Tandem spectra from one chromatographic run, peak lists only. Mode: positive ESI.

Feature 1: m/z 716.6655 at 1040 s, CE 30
**major [> 40 %]** 386.3418 384.3275 348.2582 302.8055 302.7850 269.0555 249.8039 233.1902 133.0859 89.0598
**moderate [10–40 %]** 232.2241 125.1604 99.0132

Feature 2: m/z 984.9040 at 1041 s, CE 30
**major [> 40 %]** 384.3252
**moderate [10–40 %]** 401.3513 385.3282 355.2987 302.7983
**minor [≤ 10 %]** 959.9274 755.1152 737.2172 704.4189 402.3554 389.8787 384.3534 367.2986 356.3020 277.1522 251.2950 233.1069 230.1222 206.9897 187.1472 177.9988 173.1325 131.0854 122.0962 117.0697 105.0701

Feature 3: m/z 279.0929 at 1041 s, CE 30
**major [> 40 %]** 279.0927
**moderate [10–40 %]** 213.2515 149.0232
**minor [≤ 10 %]** 244.8542 213.2656 157.1314 136.9855 80.0480 52.0368

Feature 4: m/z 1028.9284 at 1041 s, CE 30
**major [> 40 %]** 384.3253
**moderate [10–40 %]** 401.3520 385.3279 302.8002
**minor [≤ 10 %]** 728.5546 525.8344 402.3554 371.2253 360.7203 355.2980 309.0027 159.8120 131.0859 89.8753

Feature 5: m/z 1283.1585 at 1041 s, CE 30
**major [> 40 %]** 401.3516 384.3248 302.8036 302.7830
**moderate [10–40 %]** 1170.3978 1033.8046 821.6044 709.6185 709.5593 658.8436 607.5268 488.2545 373.1966 118.9459 118.0652 116.1336 109.8494 107.8615

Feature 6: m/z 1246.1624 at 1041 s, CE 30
**major [> 40 %]** 645.6292 381.3832
**moderate [10–40 %]** 1198.3977 364.3562 302.7993 100.1122
**minor [≤ 10 %]** 1073.7247 1046.7791 940.2601 841.5178 701.8201 411.4587 370.2635 276.7642 159.8607

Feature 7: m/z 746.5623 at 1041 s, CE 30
**major [> 40 %]** 384.3252
**moderate [10–40 %]** 401.3523 355.2983
**minor [≤ 10 %]** 628.3035 479.7641 385.3293 367.2988 333.8439 302.7870 267.8877 253.2886 201.1637 184.0730 160.8939 159.1159 145.1009 131.0855 122.0965 117.0699 105.0701 89.0602

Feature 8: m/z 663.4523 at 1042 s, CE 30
**major [> 40 %]** 495.2650 381.3832 302.7930
**moderate [10–40 %]** 645.6237 551.3252 439.1999 364.3558 100.1123
**minor [≤ 10 %]** 492.4696 467.4006 461.4753 446.2159 423.4502 420.3080 278.8116 169.1542

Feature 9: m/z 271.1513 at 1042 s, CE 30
**major [> 40 %]** 271.1510
**moderate [10–40 %]** 176.9710 159.8698 135.0812 88.9366 66.9446

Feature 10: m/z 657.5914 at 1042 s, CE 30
**major [> 40 %]** 358.3100 302.7930
**moderate [10–40 %]** 550.9963 520.9476 384.3251 354.9937 324.6649 305.9755 195.0986 185.9135 180.0112 150.8519 52.0331

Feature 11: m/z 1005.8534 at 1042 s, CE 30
**major [> 40 %]** 1005.8558
**moderate [10–40 %]** 885.6833 753.8490 705.5876 704.4445 580.0901 353.0271 302.8004 302.7750 198.1853 174.0697 122.8462 77.9662
**minor [≤ 10 %]** 340.3824

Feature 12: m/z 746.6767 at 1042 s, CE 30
**major [> 40 %]** 401.3520 384.3251
**moderate [10–40 %]** 355.2981
**minor [≤ 10 %]** 495.4987 402.3552 385.3271 384.3535 367.2980 355.1169 302.7855 244.9896 184.0726 133.0856 131.0852 122.0967 117.0699 105.0699 89.0599 54.9480

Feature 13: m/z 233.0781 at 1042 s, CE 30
**major [> 40 %]** 233.0780
**moderate [10–40 %]** 203.2458 71.0504 62.0022

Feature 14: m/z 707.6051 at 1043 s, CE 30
**major [> 40 %]** 707.6039 302.8029 302.7807
**moderate [10–40 %]** 656.1529 533.6559 325.9564 292.7699 213.0664 207.0778 122.0555 75.8820

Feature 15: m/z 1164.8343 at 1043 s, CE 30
**major [> 40 %]** 292.2990
**moderate [10–40 %]** 302.7973
**minor [≤ 10 %]** 1074.7620 947.0330 766.9412 735.1713 592.0856 423.3086 314.2002 310.3095 280.2998 257.0707 241.1785 132.9463

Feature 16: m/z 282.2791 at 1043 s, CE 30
**major [> 40 %]** 282.2790 213.1998
**moderate [10–40 %]** 270.1707 223.0210 213.1823 205.9668 194.8225 135.8966 135.0813 73.0288

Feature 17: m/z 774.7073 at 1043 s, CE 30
**major [> 40 %]** 210.7906 74.0970
**moderate [10–40 %]** 384.3258 302.7849 184.0730
**minor [≤ 10 %]** 768.3804 625.6400 456.9137 302.8019 229.0486 198.1664 107.9591 72.0941

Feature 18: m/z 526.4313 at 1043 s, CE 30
**major [> 40 %]** 211.0295 133.0855 89.0600
**moderate [10–40 %]** 505.2939 502.9101 450.7848 332.1398 328.2787 302.7910 211.0176 194.8404 150.9064 127.0517 108.8590 88.9529 62.9438 62.0694 59.0214
**minor [≤ 10 %]** 149.1514

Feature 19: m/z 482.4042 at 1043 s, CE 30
**major [> 40 %]** 441.2980 302.7975 133.0858 89.0600
**moderate [10–40 %]** 93.9645 91.9560 73.9752

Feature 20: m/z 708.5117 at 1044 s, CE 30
**major [> 40 %]** 551.3275 495.2657 302.8003
**moderate [10–40 %]** 700.9771 607.3875 346.3149 308.0854 190.1449 140.9606 137.0070 102.9430 101.8909

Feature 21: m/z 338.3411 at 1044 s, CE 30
**major [> 40 %]** 322.9868 300.2356 269.0555 233.8516 215.7557 159.8558 101.0598 97.1017 71.0860

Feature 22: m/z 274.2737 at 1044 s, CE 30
**major [> 40 %]** 274.2733
**minor [≤ 10 %]** 256.2627 233.0783 94.9821

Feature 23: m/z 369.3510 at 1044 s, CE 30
**major [> 40 %]** 369.3507 302.7955 211.9706 211.9557
**moderate [10–40 %]** 367.1519 233.1066 180.0218 168.0091 147.1165 135.1166 50.9662

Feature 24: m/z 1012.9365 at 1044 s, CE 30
**major [> 40 %]** 384.3251
**moderate [10–40 %]** 401.3519
**minor [≤ 10 %]** 806.9216 702.3043 671.1050 665.5916 621.5670 561.3265 401.3802 386.3412 385.3293 384.3037 367.2991 355.2981 353.2824 337.2889 302.7883 269.2857 225.7585 201.1632 149.9476 131.0855 120.1268 117.0701 105.0699 83.8951

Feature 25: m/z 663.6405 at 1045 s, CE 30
**major [> 40 %]** 495.2661 381.3829 302.7931
**moderate [10–40 %]** 645.6255 439.2022 364.3563 100.1123
**minor [≤ 10 %]** 652.3140 426.0752 302.8532 252.9439 249.1952 211.0759 191.1329 188.1188 122.9697

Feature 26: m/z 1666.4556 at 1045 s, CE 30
**major [> 40 %]** 359.0275 355.0686 302.7867 299.0609 285.0088 214.6210 214.6110
**moderate [10–40 %]** 1184.0684 1054.5475 823.2010 721.0145 574.1503 447.7421 372.2109 367.4453 302.8156 244.1452 234.2301 225.0423 172.4716 167.0549 144.1061 136.8697 126.4545

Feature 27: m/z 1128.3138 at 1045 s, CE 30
**major [> 40 %]** 359.0281 302.7929 299.0609 285.0089 239.0944 225.0422
**moderate [10–40 %]** 1089.0072 855.3288 769.7641 760.9368 721.5914 524.1175 431.2147 381.1953 268.8990 206.1625 167.0548 144.1087 125.0277 121.8342 91.0576

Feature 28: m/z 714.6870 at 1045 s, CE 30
**major [> 40 %]** 386.3406 302.7878
**moderate [10–40 %]** 701.2930 536.7261 409.1720 400.1826 375.9049 372.2099 361.0334 273.0615 229.7425 105.0698 78.1110 75.0098 72.9059

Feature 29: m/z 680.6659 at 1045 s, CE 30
**major [> 40 %]** 302.7846 264.2682
**moderate [10–40 %]** 663.6417 596.0999 540.2261 474.6614 322.2232 303.3204 157.0524 121.0166 111.0947

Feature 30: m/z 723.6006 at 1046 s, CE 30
**major [> 40 %]** 723.5995
**moderate [10–40 %]** 495.2639 302.7978
**minor [≤ 10 %]** 701.7939 551.3265 412.3766 353.4294 111.9177

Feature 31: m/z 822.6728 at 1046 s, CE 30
**major [> 40 %]** 184.0730
**moderate [10–40 %]** 707.3211 302.7845
**minor [≤ 10 %]** 699.8849 668.9214 618.8097 352.2358 176.1810 79.9326 70.0581

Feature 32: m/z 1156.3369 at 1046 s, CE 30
**major [> 40 %]** 302.7943
**moderate [10–40 %]** 1115.1770 598.5246 477.4112 461.3417 377.7781 364.3302 340.9747 208.1292 194.1396 95.9409

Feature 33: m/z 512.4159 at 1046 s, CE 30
**major [> 40 %]** 463.1224 215.0106 214.9988 133.0856 89.0600
**moderate [10–40 %]** 501.5636 332.2609 288.8035 269.8019 179.1024 159.9818 140.0300 113.1493

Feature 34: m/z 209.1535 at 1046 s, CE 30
**major [> 40 %]** 209.1533
**moderate [10–40 %]** 191.1430 191.1060 149.0230 113.0960 59.0699

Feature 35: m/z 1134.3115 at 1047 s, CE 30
**major [> 40 %]** 361.0250 239.0938 214.9386
**moderate [10–40 %]** 948.9471 686.8705 386.2432 362.0303 340.1944 220.2421 214.9271 210.8449 91.0576

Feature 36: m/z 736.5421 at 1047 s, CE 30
**major [> 40 %]** 302.7820 74.0969
**moderate [10–40 %]** 703.4335 702.0745 589.4821 302.8022 240.0161 198.7910 144.1310 101.8880

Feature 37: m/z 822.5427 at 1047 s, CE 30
**major [> 40 %]** 184.0731
**moderate [10–40 %]** 302.7943
**minor [≤ 10 %]** 776.2744 702.0451 678.1544 619.9248 589.7991 475.3507 424.4929 310.0804 296.1514 270.8472 154.1764 141.0712 120.0131 117.1272 117.0502 98.0794 86.0968 58.0375

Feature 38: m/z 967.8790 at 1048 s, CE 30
**major [> 40 %]** 384.3253
**moderate [10–40 %]** 401.3522 386.3409 355.2986
**minor [≤ 10 %]** 839.7553 702.4860 630.9650 367.3000 340.1261 322.7638 302.7839 187.1480 170.1688 145.1008 131.0854 122.0964 117.0701 105.0698

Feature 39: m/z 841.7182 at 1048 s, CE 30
**major [> 40 %]** 184.0730
**minor [≤ 10 %]** 559.8943 344.0704 304.9081 302.8018 302.7815 234.2050 225.9539 191.2347 166.8978 143.9587 92.0719

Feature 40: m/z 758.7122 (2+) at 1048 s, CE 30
**major [> 40 %]** 184.0730
**moderate [10–40 %]** 1279.4570 1115.4894 957.0116 701.4618 533.6548 386.3413 384.3253 359.0292 355.2768 340.7986 302.7969 299.0608 292.5291 274.8514 262.4966 262.4541 180.2722 174.3390 142.5354 129.9193 110.6041
**minor [≤ 10 %]** 143.7472 118.1098 116.7009

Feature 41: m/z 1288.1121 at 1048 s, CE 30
**major [> 40 %]** 988.8466 706.5912 705.5889 302.7985
**moderate [10–40 %]** 995.2973 938.3785 302.7736 288.8760 239.0470

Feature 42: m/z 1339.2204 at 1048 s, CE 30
**major [> 40 %]** 384.3250
**moderate [10–40 %]** 701.7774 401.3519 335.7720 302.7962
**minor [≤ 10 %]** 879.8268 758.8749 591.3546 154.1418 119.0946

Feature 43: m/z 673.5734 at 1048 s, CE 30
**major [> 40 %]** 302.7895
**moderate [10–40 %]** 673.5743 446.1142 427.7291 313.3161 264.0651 232.8056 168.7997 159.7996 124.1125 107.9020 103.0611 89.0657 61.0453

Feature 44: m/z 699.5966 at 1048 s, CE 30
**major [> 40 %]** 699.5861 658.6064 476.0375 401.3516 400.3205 399.2939 384.3260 358.3112 302.8000 297.8091 142.1581 118.0475 105.0702
**moderate [10–40 %]** 475.5506 389.2506 302.7820 269.8414 255.1865 225.2627 84.9121 75.8927 68.9521

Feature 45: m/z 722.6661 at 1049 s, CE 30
**major [> 40 %]** 705.2875 302.8016 302.7804
**moderate [10–40 %]** 703.9960 537.3798 424.8496 356.1282 313.7880 230.2505 70.0231 55.0114 52.9983

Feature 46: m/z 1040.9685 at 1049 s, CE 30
**major [> 40 %]** 384.3246 302.7857 74.0969
**moderate [10–40 %]** 733.8997 644.0702 545.0745 440.2351 434.3148 401.3541 302.8092 277.0063 240.1940 196.8465 161.1681 157.0697 150.9790 94.0709

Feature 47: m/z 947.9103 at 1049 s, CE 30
**major [> 40 %]** 381.3833
**moderate [10–40 %]** 702.5408 645.6266 383.3980 364.3562 302.7842 100.1122
**minor [≤ 10 %]** 647.6447 588.5383 542.4736 469.3714 465.5451 315.7268 234.1660 207.9063 100.0038

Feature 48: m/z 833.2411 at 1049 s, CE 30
**major [> 40 %]** 814.8334 725.2525 563.6745 463.0382 302.7941 191.1804 175.1650 148.9873 133.9485 79.0715 70.9443 70.9421 64.0503

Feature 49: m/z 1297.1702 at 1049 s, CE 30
**major [> 40 %]** 401.3523 384.3251 302.7896
**moderate [10–40 %]** 1104.6740 862.3661 781.9606 741.2660 710.7772 203.9948
**minor [≤ 10 %]** 394.3387 318.8130 302.8152 287.7482 203.0667 189.8468

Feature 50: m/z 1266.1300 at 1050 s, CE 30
**major [> 40 %]** 384.3253
**moderate [10–40 %]** 401.3520 355.2986
**minor [≤ 10 %]** 711.1655 665.5964 367.2991 353.2833 337.2868 302.7927 201.1635 187.1480 173.1322 145.1010 131.0854 122.0961 117.0700 105.0701

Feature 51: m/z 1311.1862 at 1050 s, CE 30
**major [> 40 %]** 401.3518 384.3252
**minor [≤ 10 %]** 665.5955 402.3547 385.3290 367.2992 355.2987 302.7879 265.2522 201.1637 187.1475 157.1007 145.1009 131.0854 117.0698 105.0700

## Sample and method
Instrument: Thermo Q Exactive HF-X Orbitrap
Run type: pooled QC
Method: data-dependent MS2, positive mode
Sample: chromatography: Reversed phase; Thermo Accucore C30 (150 x 2.1mm,2.6um); material: Hep3B Cells
Project: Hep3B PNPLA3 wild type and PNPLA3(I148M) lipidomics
